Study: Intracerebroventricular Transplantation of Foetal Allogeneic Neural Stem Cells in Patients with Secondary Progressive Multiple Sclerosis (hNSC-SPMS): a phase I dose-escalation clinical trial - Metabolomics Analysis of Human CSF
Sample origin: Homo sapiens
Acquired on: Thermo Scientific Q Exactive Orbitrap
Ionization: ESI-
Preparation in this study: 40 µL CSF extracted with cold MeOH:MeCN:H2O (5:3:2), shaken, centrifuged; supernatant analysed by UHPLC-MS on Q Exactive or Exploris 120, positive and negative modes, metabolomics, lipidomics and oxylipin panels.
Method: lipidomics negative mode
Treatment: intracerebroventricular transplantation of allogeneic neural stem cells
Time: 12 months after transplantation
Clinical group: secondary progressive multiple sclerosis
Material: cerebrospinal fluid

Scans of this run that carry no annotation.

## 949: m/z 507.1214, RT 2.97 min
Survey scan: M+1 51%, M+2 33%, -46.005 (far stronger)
mz <- c(89.0414, 100.1111, 107.0429, 148.1689, 281.0166, 371.0648, 380.0222, 439.3346, 445.0901, 461.1189)
relInt <- c(57, 10, 9, 10, 32, 100, 10, 10, 12, 21)

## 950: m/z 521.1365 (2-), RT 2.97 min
mz <- c(53.7131, 59.0124, 65.0600, 71.6673, 75.5148, 89.0414, 110.5617, 149.0081, 266.9641, 268.9429, 270.9001, 282.9951, 299.0258, 340.9827, 342.9611, 357.0143, 358.9959, 371.0658, 382.6991, 398.9701, 413.3580, 415.0010, 431.0328, 433.0118, 449.0427, 505.0518)
relInt <- c(2, 8, 2, 2, 2, 49, 2, 3, 4, 2, 2, 19, 2, 100, 8, 2, 3, 12, 2, 16, 2, 24, 45, 3, 5, 8)

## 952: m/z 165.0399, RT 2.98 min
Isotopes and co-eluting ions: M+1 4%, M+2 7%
mz <- c(74.9893, 91.0206, 92.9999, 149.0085, 150.0080, 165.0399)
relInt <- c(7, 4, 6, 100, 1, 15)

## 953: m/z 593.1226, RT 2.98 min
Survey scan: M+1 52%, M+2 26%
mz <- c(89.0415, 104.0730, 358.7630, 449.4071, 548.4366, 567.9770, 593.1236)
relInt <- c(100, 12, 13, 14, 16, 16, 21)

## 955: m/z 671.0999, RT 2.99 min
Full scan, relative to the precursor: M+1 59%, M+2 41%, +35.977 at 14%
mz <- c(172.1641, 178.8525, 479.2616, 490.9998)
relInt <- c(1, 1, 1, 100)

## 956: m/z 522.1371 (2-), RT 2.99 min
mz <- c(53.8498, 59.0124, 69.7477, 71.4946, 75.3738, 89.0414, 90.0405, 90.0507, 91.6554, 97.2203, 108.3189, 149.0083, 186.4964, 265.8680, 267.9642, 282.9968, 283.9956, 318.5087, 340.9828, 341.9831, 342.9630, 343.9626, 372.0666, 398.9709, 399.9698, 415.0002, 416.0012, 431.0339, 432.0334, 434.0130, 450.0437, 506.0481)
relInt <- c(2, 4, 2, 2, 2, 56, 6, 2, 2, 2, 2, 3, 2, 3, 4, 12, 14, 3, 61, 100, 4, 9, 10, 3, 18, 8, 32, 10, 61, 4, 6, 11)

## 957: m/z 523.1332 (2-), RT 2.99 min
mz <- c(59.0123, 89.0414, 90.0408, 91.0381, 189.4344, 220.7496, 266.9624, 268.9612, 270.9406, 282.9943, 283.9955, 284.9931, 291.8881, 340.9827, 341.9833, 342.9812, 344.9608, 373.0640, 399.9710, 400.9664, 415.0001, 416.0021, 416.9995, 431.0324, 432.0335, 433.0312, 447.0800, 451.0426, 489.3289, 507.0504)
relInt <- c(8, 56, 6, 8, 3, 3, 5, 4, 3, 8, 8, 14, 3, 46, 27, 100, 12, 10, 3, 22, 3, 6, 31, 8, 10, 60, 4, 9, 3, 15)

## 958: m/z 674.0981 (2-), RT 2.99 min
mz <- c(50.0788, 50.4546, 51.0106, 57.8313, 59.5640, 61.9869, 65.6731, 72.6692, 92.1595, 149.7738, 217.9550, 234.5943, 447.0152, 491.9993, 492.9989, 493.9976)
relInt <- c(4, 4, 3, 4, 3, 100, 3, 4, 9, 4, 5, 5, 5, 13, 20, 46)

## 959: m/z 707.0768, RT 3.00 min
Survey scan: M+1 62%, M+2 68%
mz <- c(75.9289, 121.0466, 248.0639, 336.0682, 394.9580, 491.0012)
relInt <- c(12, 12, 12, 12, 15, 100)

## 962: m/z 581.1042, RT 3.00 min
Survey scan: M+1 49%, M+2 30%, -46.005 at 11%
mz <- c(89.0413, 117.1394, 124.9255, 144.8524, 145.9364, 235.1306, 282.9968, 340.9823, 342.9637, 398.9705, 415.0013, 431.0333, 490.9995, 521.0829, 567.3040)
relInt <- c(38, 5, 5, 5, 5, 7, 12, 72, 8, 7, 18, 25, 40, 100, 7)

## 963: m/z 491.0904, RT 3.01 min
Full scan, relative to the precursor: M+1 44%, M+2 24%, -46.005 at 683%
mz <- c(82.0545, 114.0225, 127.9847, 206.1330, 268.9415, 310.9542, 340.9838, 342.9611, 358.9926, 377.0035, 429.8240, 449.0413, 450.3213, 491.0906)
relInt <- c(11, 13, 13, 12, 60, 13, 26, 70, 70, 41, 14, 100, 15, 41)

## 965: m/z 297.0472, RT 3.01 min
mz <- c(74.9894, 111.9182, 149.0084, 223.0285, 233.9762, 264.9843, 281.0167, 282.9954, 297.0473)
relInt <- c(3, 2, 66, 4, 2, 35, 28, 7, 100)

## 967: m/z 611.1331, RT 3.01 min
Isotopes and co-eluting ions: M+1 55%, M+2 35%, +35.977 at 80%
mz <- c(57.0342, 89.0415, 272.0135, 282.9951, 317.8527, 340.9822, 342.9639, 398.9693, 415.0030, 431.0329, 449.0416, 505.0507, 521.0829)
relInt <- c(3, 33, 4, 11, 4, 75, 7, 11, 25, 43, 8, 6, 100)

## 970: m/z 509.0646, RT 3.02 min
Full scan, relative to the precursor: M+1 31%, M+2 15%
mz <- c(68.9105, 89.0416, 119.8982, 268.9445, 342.9627, 358.9943, 377.0064, 449.0433)
relInt <- c(16, 22, 17, 64, 58, 36, 23, 100)

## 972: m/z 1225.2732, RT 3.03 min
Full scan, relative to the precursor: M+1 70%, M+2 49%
mz <- c(89.0418, 292.2149, 340.9830, 341.9822, 342.9748, 416.0049, 431.0281, 432.0294, 433.0303, 486.5584, 521.0826, 522.0824, 523.0818, 576.9774, 1147.9124)
relInt <- c(10, 5, 27, 16, 6, 7, 12, 9, 7, 6, 100, 64, 52, 5, 7)

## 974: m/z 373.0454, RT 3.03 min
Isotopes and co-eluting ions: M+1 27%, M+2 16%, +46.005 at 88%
mz <- c(54.0479, 54.0813, 74.9894, 89.0415, 91.0206, 93.0001, 225.0063, 266.9636, 282.9956, 354.9624, 357.0141, 358.9941, 373.0459)
relInt <- c(8, 8, 14, 27, 75, 13, 20, 12, 100, 14, 74, 17, 37)

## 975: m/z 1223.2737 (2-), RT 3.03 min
mz <- c(88.6313, 89.0413, 92.1583, 123.8801, 262.8098, 282.9960, 295.2554, 340.9827, 373.1803, 415.0038, 431.0323, 449.0428, 462.4152, 521.0835, 539.0950, 1048.1770)
relInt <- c(4, 7, 6, 5, 4, 4, 4, 14, 4, 7, 20, 8, 5, 100, 5, 5)

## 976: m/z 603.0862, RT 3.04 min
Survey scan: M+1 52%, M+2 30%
mz <- c(89.0415, 202.1770, 254.0916, 340.9829, 496.8578, 521.0825)
relInt <- c(35, 27, 31, 100, 30, 90)

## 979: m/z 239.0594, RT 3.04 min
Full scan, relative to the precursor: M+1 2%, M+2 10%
mz <- c(74.9893, 91.0207, 92.9998, 149.0084, 223.0279)
relInt <- c(3, 10, 2, 1, 100)

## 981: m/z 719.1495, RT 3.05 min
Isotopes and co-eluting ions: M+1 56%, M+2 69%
mz <- c(86.8986, 132.8528, 366.9457, 495.1827, 507.1439, 604.4783)
relInt <- c(69, 70, 86, 82, 93, 100)

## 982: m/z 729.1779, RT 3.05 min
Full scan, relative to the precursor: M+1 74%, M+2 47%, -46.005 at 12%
mz <- c(149.0084, 165.0402, 197.9813, 223.0285, 332.3075)
relInt <- c(54, 100, 23, 54, 25)

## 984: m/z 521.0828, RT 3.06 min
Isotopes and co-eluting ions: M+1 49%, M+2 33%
mz <- c(79.8749, 89.0414, 149.0084, 160.0474, 175.0032, 192.2098, 282.9952, 340.9828, 342.9630, 398.9718, 415.0021, 431.0323, 449.0449, 472.8283, 505.0527, 519.5237, 521.0834)
relInt <- c(2, 46, 2, 3, 3, 3, 20, 100, 10, 18, 29, 50, 6, 3, 10, 3, 78)

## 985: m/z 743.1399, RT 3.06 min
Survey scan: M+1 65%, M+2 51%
mz <- c(89.0414, 171.1252, 237.1084, 255.8207, 382.0410, 490.9998, 563.0386, 565.0162, 573.5739, 653.0898)
relInt <- c(100, 15, 14, 15, 17, 98, 22, 21, 17, 50)

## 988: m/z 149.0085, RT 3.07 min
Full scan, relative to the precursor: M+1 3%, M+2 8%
mz <- c(59.9655, 74.9893, 75.9610, 92.9999, 149.0085)
relInt <- c(1, 7, 1, 8, 100)

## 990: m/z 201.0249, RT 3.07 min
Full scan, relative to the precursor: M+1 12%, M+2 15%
mz <- c(59.0124, 157.0349, 159.0139, 201.0251)
relInt <- c(100, 6, 6, 13)

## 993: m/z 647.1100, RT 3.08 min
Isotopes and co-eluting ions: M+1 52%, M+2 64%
mz <- c(51.9965, 67.0372, 340.9838, 388.2419, 431.0318, 449.0468, 517.3894, 521.0822, 596.7014)
relInt <- c(12, 11, 30, 14, 21, 16, 18, 100, 17)

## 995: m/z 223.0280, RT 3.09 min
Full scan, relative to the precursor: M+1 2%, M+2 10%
mz <- c(74.9893, 93.0000, 149.0084, 206.9966, 223.0280)
relInt <- c(4, 3, 5, 2, 100)

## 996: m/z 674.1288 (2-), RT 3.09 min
mz <- c(52.9008, 61.9869, 62.2020, 63.9204, 78.2313, 81.5760, 83.0075, 87.7995, 91.0145, 92.7799, 142.6474, 225.3241, 250.3880, 491.9974, 492.9962, 493.9980, 548.2779)
relInt <- c(6, 100, 6, 7, 7, 7, 6, 7, 7, 7, 7, 8, 7, 33, 28, 94, 10)

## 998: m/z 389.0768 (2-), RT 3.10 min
mz <- c(51.6948, 53.1407, 59.0124, 70.1415, 70.8741, 102.2344, 122.3240, 149.0081, 165.0393, 167.0377, 180.7651, 208.9761, 210.1312, 258.1837, 266.9648, 282.9957, 299.0260, 308.4889, 348.8546, 373.0464)
relInt <- c(6, 5, 39, 6, 5, 6, 7, 17, 10, 9, 6, 35, 7, 8, 8, 49, 100, 6, 6, 8)

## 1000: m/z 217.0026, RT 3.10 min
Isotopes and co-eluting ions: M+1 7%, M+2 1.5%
mz <- c(59.0124, 72.0134, 132.9807, 174.9917, 217.0025)
relInt <- c(100, 2, 4, 38, 16)

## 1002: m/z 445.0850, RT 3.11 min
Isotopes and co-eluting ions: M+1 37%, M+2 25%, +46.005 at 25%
mz <- c(54.0531, 89.0413, 169.1470, 282.9944, 339.0043, 355.0341, 378.3392, 383.4594, 401.9629, 438.1593, 439.7121, 445.0857)
relInt <- c(5, 100, 6, 13, 9, 42, 8, 6, 7, 6, 7, 49)

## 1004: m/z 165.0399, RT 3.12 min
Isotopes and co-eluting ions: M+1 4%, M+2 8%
mz <- c(74.9893, 91.0206, 92.9999, 149.0085, 150.0076, 165.0399)
relInt <- c(5, 4, 7, 100, 2, 15)

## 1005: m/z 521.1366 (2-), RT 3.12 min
mz <- c(59.0124, 62.7695, 89.0414, 111.3902, 135.9136, 155.9596, 198.2243, 202.1914, 239.6113, 268.9441, 282.9957, 299.0257, 340.9825, 342.9631, 371.0652, 398.9713, 415.0019, 431.0321, 431.0850, 433.0148, 449.0446, 461.1146, 505.0537)
relInt <- c(4, 2, 42, 2, 2, 3, 3, 3, 3, 4, 19, 4, 100, 11, 13, 14, 25, 42, 4, 5, 9, 3, 7)

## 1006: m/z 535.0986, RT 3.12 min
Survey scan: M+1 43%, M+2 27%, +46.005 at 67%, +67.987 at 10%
mz <- c(89.0415, 179.2213, 199.9297, 241.9815, 535.0984)
relInt <- c(100, 19, 21, 19, 37)

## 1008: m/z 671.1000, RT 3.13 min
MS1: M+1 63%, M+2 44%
mz <- c(51.0751, 89.0415, 135.9302, 145.0854, 227.8211, 326.3392, 491.0003, 506.2426)
relInt <- c(1, 3, 2, 2, 2, 2, 100, 2)

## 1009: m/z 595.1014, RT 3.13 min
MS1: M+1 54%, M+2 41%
mz <- c(89.0414, 137.9156, 198.8651, 223.0274, 293.9043, 342.9629, 357.0164, 398.9696, 415.0013, 504.9818, 505.0526, 523.0618, 538.2915)
relInt <- c(77, 4, 4, 5, 4, 4, 5, 8, 64, 8, 100, 13, 4)

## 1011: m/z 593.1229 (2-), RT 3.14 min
mz <- c(58.9867, 75.7303, 89.0413, 109.5024, 141.2269, 261.9746, 340.9827, 396.9892, 415.0029, 593.1233, 595.0029)
relInt <- c(6, 9, 100, 7, 8, 9, 29, 8, 11, 48, 10)

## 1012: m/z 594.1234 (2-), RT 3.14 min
mz <- c(68.9002, 77.2272, 79.9632, 89.0414, 89.2300, 98.6808, 246.3906, 336.1039, 442.2087, 479.0622, 594.1227)
relInt <- c(13, 17, 16, 100, 18, 17, 17, 18, 22, 18, 56)

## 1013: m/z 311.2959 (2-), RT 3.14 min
mz <- c(54.0927, 61.7049, 61.8311, 96.8194, 108.3104, 128.6006, 277.4010, 311.2958)
relInt <- c(3, 3, 3, 3, 3, 3, 3, 100)

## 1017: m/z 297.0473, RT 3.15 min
mz <- c(94.8649, 94.9832, 95.8752, 149.0085, 164.8417, 264.9857, 281.0155, 297.0469)
relInt <- c(6, 6, 5, 60, 5, 41, 23, 100)
